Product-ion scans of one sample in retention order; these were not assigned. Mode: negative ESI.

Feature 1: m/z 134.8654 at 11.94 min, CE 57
strong (>30%): 134.8654
weak (<5%): 76.8836 77.9751 78.9632

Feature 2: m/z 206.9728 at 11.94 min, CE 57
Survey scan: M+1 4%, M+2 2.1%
strong (>30%): 75.0032 118.9930 162.9830 206.9729
medium (5-30%): 61.9883 94.9932
weak (<5%): 103.9204

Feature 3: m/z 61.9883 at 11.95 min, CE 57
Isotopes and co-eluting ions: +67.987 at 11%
strong (>30%): 61.9883

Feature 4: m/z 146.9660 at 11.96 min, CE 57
strong (>30%): 61.9883
weak (<5%): 102.9487 123.9470

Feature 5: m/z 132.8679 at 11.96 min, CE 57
strong (>30%): 132.8678
weak (<5%): 51.8594 62.5593 62.6059 76.4898 81.3366 121.7050

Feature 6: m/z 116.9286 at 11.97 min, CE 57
strong (>30%): 73.0295 99.9259 116.9286
medium (5-30%): 99.0088

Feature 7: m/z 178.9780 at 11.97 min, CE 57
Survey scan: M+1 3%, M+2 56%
strong (>30%): 90.9981 134.9881
medium (5-30%): 78.9589 94.9933 178.9773
weak (<5%): 136.1006 150.9536

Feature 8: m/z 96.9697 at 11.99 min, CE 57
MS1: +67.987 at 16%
strong (>30%): 78.9591
medium (5-30%): 96.9696

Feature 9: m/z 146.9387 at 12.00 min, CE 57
strong (>30%): 61.9883
weak (<5%): 102.9489 123.9464

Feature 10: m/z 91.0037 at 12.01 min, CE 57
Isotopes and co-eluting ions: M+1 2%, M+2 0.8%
strong (>30%): 51.4088 52.3457 55.8083 56.2932 58.2078 78.9014

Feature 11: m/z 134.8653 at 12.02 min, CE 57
strong (>30%): 134.8654
weak (<5%): 92.0260

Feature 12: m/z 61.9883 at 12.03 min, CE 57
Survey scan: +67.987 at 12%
strong (>30%): 61.9883

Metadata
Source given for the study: Eggerthella lenta
Acquired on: Thermo Q Exactive HF hybrid Orbitrap
Sample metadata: sample: HR_c_TP3i_3; arg group: HR; strain: c
Project: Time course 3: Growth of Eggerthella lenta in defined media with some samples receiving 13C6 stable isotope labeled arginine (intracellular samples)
